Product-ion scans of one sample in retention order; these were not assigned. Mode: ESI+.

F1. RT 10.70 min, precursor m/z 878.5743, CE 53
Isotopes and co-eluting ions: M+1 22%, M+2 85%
Mass: 70.952, 91.950, 122.925, 206.887, 244.107, 458.769, 542.733, 626.695, 710.651
RA: 3, 10, 100, 9, 4, 12, 30, 8, 8

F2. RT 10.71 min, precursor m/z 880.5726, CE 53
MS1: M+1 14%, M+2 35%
Mass: 84.973, 122.925, 124.923, 142.110, 206.887, 218.903, 461.392, 542.733, 544.734, 628.684, 712.642
RA: 5, 100, 24, 5, 8, 6, 7, 18, 27, 11, 8

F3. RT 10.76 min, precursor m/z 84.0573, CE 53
Mass: 56.050, 63.916
RA: 100, 43

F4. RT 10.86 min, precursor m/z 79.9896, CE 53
Mass: 52.071, 57.247
RA: 100, 93

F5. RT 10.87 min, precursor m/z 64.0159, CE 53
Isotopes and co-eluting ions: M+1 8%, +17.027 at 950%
Mass: 57.662, 58.239, 64.018
RA: 53, 55, 100

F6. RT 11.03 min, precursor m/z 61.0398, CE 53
Mass: 53.249, 57.244, 58.121, 61.040
RA: 2, 2, 3, 100

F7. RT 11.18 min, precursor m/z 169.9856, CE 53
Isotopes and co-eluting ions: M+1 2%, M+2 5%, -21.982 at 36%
Mass: 57.046, 83.060, 110.071, 131.824, 169.986
RA: 6, 8, 16, 6, 100

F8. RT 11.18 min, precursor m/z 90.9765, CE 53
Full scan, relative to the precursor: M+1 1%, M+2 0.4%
Mass: 57.125, 58.965, 60.038, 62.982
RA: 15, 14, 16, 100

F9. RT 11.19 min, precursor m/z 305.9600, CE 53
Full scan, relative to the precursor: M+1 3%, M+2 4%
Mass: 169.986, 237.974
RA: 100, 19

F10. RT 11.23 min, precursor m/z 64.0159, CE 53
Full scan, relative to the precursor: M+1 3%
Mass: 50.278
RA: 100

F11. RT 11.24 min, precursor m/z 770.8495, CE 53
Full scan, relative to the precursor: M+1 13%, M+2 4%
Mass: 90.977, 158.965, 226.952, 362.927, 430.915, 498.903, 566.891, 634.879, 702.866
RA: 100, 32, 8, 4, 8, 16, 12, 12, 4

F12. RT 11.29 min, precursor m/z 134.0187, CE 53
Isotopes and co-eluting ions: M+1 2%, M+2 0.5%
Mass: 51.880, 61.730, 80.463, 125.774, 134.019
RA: 6, 7, 6, 9, 100

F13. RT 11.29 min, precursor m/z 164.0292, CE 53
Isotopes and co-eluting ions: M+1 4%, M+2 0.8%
Mass: 62.982, 120.004, 164.030
RA: 100, 43, 27

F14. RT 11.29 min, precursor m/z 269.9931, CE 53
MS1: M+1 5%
Mass: 134.019
RA: 100

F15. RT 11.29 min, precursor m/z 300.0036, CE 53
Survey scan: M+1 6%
Mass: 62.982, 120.004, 164.030
RA: 100, 51, 89

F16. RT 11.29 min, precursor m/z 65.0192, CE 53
Mass: 55.646
RA: 100

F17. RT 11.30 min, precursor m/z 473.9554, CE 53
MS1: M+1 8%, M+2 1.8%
Mass: 90.977, 134.019, 269.994, 337.981, 405.970, 473.958
RA: 6, 100, 36, 5, 13, 3

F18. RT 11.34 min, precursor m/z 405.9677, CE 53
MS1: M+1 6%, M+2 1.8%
Mass: 90.977, 134.019, 264.141, 269.994
RA: 6, 100, 3, 39

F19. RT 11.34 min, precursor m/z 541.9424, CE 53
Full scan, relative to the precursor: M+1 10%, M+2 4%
Mass: 90.977, 134.019, 269.995, 405.970, 473.959
RA: 6, 100, 17, 20, 11

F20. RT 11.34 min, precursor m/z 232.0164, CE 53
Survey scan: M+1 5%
Mass: 62.982, 91.948, 91.953, 120.004, 164.030
RA: 99, 17, 15, 35, 100

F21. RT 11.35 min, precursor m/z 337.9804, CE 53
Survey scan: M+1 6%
Mass: 54.069, 91.952, 106.862, 111.949, 134.019, 269.994
RA: 16, 28, 16, 16, 100, 33

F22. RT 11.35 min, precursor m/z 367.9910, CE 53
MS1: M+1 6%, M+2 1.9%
Mass: 62.982, 91.950, 120.004, 145.828, 164.030, 252.785, 300.006, 362.170
RA: 100, 16, 52, 7, 89, 8, 44, 7

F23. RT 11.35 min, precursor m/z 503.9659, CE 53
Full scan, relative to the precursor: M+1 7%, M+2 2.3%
Mass: 62.982, 91.950, 120.004, 164.030, 300.005, 367.993, 435.981, 503.966
RA: 100, 4, 50, 90, 36, 11, 12, 7

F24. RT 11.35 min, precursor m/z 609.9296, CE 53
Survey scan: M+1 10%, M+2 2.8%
Mass: 90.977, 134.019, 269.995, 405.969, 473.958
RA: 5, 100, 3, 7, 32

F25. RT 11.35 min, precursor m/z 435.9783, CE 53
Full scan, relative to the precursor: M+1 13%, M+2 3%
Mass: 62.982, 72.918, 73.888, 91.950, 120.004, 164.030, 181.165, 231.962, 235.079, 300.005, 342.373
RA: 100, 3, 3, 7, 42, 75, 3, 5, 4, 44, 4

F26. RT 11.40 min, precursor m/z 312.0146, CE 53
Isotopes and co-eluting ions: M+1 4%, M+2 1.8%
Mass: 62.982, 86.993, 91.950, 134.019, 135.004, 158.030, 176.041, 244.029
RA: 10, 19, 4, 77, 3, 12, 100, 13

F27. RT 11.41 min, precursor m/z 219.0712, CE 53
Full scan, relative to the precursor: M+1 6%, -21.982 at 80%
Mass: 62.982, 70.085, 198.135, 219.072
RA: 9, 3, 3, 100

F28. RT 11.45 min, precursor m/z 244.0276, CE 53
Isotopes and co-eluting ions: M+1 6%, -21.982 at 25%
Mass: 62.982, 86.993, 134.019, 158.031, 176.041
RA: 9, 11, 59, 10, 100

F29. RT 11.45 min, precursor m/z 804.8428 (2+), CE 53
Mass: 158.965, 176.041, 226.952, 362.927, 430.914, 498.904, 566.888, 634.878, 702.868, 770.857, 838.841, 906.825, 974.815, 1042.806, 1110.792, 1178.785, 1246.756, 1314.764
RA: 77, 6, 100, 13, 25, 10, 18, 16, 23, 23, 24, 23, 23, 23, 29, 14, 19, 8

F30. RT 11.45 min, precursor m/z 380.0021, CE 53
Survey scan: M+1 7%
Mass: 62.982, 81.010, 86.993, 91.950, 129.863, 131.051, 134.019, 158.031, 176.041, 244.029, 265.837, 312.017
RA: 7, 5, 15, 15, 6, 7, 64, 10, 100, 15, 7, 40

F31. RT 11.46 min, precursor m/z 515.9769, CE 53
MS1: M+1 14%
Mass: 62.982, 86.993, 91.947, 91.953, 134.019, 158.031, 176.041, 312.016, 380.004, 447.991, 515.981
RA: 5, 8, 4, 3, 49, 10, 100, 25, 16, 11, 3

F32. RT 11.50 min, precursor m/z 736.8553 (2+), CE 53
Mass: 158.965, 226.952, 227.956, 362.926, 430.915, 498.902, 566.890, 634.880, 702.867, 770.854, 838.840, 906.830, 974.817, 975.823, 1042.785, 1110.797, 1178.774, 1246.750
RA: 100, 94, 3, 12, 22, 10, 14, 19, 17, 25, 19, 20, 13, 3, 8, 13, 5, 5

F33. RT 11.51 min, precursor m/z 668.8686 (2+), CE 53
Mass: 131.946, 140.834, 158.965, 226.952, 362.928, 374.872, 406.845, 430.915, 498.904, 566.888, 634.876, 655.283, 702.867, 770.852, 838.839, 906.820, 974.811, 1042.789
RA: 4, 4, 100, 81, 18, 4, 5, 28, 10, 16, 16, 5, 18, 22, 20, 12, 7, 5

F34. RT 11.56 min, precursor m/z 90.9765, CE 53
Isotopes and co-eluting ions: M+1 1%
Mass: 57.057, 59.933, 59.953, 62.982, 72.035, 73.064, 83.088
RA: 83, 75, 78, 100, 89, 77, 68

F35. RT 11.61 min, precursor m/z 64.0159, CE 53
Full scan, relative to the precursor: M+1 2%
Mass: 58.161, 61.917
RA: 88, 100

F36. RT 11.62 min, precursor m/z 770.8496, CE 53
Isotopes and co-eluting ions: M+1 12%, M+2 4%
Mass: 90.977, 158.965, 226.952, 362.927, 430.915, 498.903, 566.891, 634.879, 702.866
RA: 100, 29, 8, 3, 8, 15, 10, 11, 4

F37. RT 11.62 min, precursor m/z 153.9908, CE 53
Mass: 51.057, 77.969, 91.936, 136.049
RA: 26, 57, 33, 100

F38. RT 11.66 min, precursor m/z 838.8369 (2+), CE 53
Mass: 158.965, 226.952, 362.926, 430.914, 498.903, 566.891, 634.879, 702.866, 770.853, 838.840, 906.834, 1042.810, 1110.788, 1178.785, 1314.753
RA: 74, 51, 5, 14, 7, 33, 18, 100, 31, 28, 3, 4, 4, 4, 3

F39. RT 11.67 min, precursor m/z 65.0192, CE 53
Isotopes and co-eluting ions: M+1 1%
Mass: 55.918, 59.520
RA: 100, 91

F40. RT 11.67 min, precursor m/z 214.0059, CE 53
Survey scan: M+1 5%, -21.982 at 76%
Mass: 55.757, 62.982, 85.321, 172.555, 173.031, 184.447, 184.651, 200.745, 214.007
RA: 4, 15, 6, 5, 19, 6, 6, 6, 100

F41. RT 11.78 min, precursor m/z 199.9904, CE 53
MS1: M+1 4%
Mass: 53.682, 56.678, 66.050, 72.395, 90.977, 106.240, 112.059, 150.260, 188.675
RA: 3, 3, 3, 3, 100, 3, 3, 3, 3

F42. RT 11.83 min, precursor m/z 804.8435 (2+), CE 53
Mass: 158.965, 226.952, 362.929, 430.916, 498.905, 566.892, 634.876, 702.870, 770.856, 838.842, 906.830, 974.807, 1042.818, 1110.791, 1178.788, 1246.767, 1325.524, 1445.701
RA: 87, 100, 13, 30, 12, 17, 12, 30, 26, 29, 27, 16, 29, 27, 14, 20, 11, 11

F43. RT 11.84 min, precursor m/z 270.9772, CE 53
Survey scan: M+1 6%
Mass: 65.872, 74.019, 95.770, 135.003, 149.659, 239.331
RA: 8, 8, 9, 100, 9, 10

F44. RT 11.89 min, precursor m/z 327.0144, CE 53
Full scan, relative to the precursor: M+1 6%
Mass: 62.982, 173.031, 191.041
RA: 6, 12, 100

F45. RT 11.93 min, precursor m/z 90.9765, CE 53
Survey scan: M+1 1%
Mass: 62.982, 65.018, 73.084, 90.977
RA: 100, 45, 45, 44

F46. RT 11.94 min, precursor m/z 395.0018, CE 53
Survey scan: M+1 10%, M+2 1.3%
Mass: 62.982, 173.030, 191.041, 259.029, 327.016
RA: 6, 14, 100, 5, 39

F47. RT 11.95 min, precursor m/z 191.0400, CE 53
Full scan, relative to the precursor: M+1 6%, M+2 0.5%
Mass: 62.982, 70.065, 71.069, 129.074, 151.048, 174.033
RA: 78, 75, 68, 39, 74, 100

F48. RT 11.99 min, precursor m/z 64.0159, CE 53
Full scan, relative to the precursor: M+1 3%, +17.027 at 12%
Mass: 54.575
RA: 100

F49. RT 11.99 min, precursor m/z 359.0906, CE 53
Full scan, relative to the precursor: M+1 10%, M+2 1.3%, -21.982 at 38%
Mass: 62.982, 173.030, 191.041, 359.092
RA: 5, 12, 100, 49

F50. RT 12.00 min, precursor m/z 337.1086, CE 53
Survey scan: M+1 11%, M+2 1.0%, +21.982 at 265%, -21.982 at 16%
Mass: 62.982, 94.069, 130.900, 173.031, 191.041, 207.003, 238.212, 246.261, 260.951
RA: 4, 3, 4, 10, 100, 4, 4, 4, 4

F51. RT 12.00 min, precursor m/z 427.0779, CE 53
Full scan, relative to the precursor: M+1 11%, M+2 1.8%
Mass: 62.982, 173.030, 191.041, 359.092, 381.076, 427.081
RA: 7, 11, 100, 31, 10, 22

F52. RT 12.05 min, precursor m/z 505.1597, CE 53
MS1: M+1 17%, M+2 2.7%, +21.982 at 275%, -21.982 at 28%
Mass: 75.424, 89.935, 113.340, 177.615, 257.048
RA: 74, 75, 82, 70, 100

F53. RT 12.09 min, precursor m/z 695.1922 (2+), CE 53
Mass: 120.495, 133.951, 183.829, 191.041, 268.449, 397.104, 438.930, 490.175, 553.504, 579.581, 695.192, 717.260, 774.704
RA: 16, 18, 18, 100, 17, 19, 17, 18, 17, 17, 49, 16, 16

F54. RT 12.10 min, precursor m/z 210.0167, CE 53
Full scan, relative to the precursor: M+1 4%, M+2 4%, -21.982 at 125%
Mass: 55.988, 62.982, 63.980, 117.988, 123.116, 146.019, 151.048, 152.032, 169.059, 204.074, 210.018
RA: 8, 13, 7, 53, 7, 100, 50, 17, 43, 8, 42

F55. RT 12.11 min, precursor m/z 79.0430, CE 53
Mass: 52.019, 69.447, 79.042
RA: 100, 12, 15

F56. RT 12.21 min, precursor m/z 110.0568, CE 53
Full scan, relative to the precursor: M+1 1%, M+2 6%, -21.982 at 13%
Mass: 63.049, 92.047
RA: 100, 13

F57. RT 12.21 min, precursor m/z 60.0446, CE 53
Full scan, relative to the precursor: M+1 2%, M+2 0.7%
Mass: 60.045, 60.056, 60.081
RA: 100, 46, 8

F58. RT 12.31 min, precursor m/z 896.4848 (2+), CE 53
Mass: 130.066, 130.073, 132.081, 142.065, 159.092, 170.061, 171.113, 173.128, 181.098, 199.108, 214.082, 278.411, 287.151, 716.616, 784.739, 887.519, 896.490, 1001.579
RA: 18, 3, 10, 3, 8, 4, 5, 4, 12, 6, 3, 3, 11, 4, 4, 4, 100, 7

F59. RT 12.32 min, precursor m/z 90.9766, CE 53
Mass: 52.432, 53.888, 72.317, 73.084, 83.731
RA: 49, 52, 50, 100, 51

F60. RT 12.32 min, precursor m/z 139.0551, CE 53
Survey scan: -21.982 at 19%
Mass: 56.398, 58.545, 66.646, 77.028, 92.047, 92.111
RA: 12, 13, 11, 100, 67, 43

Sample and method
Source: Rattus norvegicus
Mass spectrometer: Thermo Q Exactive Orbitrap
Study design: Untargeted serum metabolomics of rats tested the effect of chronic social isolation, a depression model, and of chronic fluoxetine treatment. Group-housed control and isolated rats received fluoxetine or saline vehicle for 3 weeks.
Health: control (group housed)
Material: serum
Dose: 15 mg/kg/day
Treatment: fluoxetine
Time: 3 weeks treatment
Dataset: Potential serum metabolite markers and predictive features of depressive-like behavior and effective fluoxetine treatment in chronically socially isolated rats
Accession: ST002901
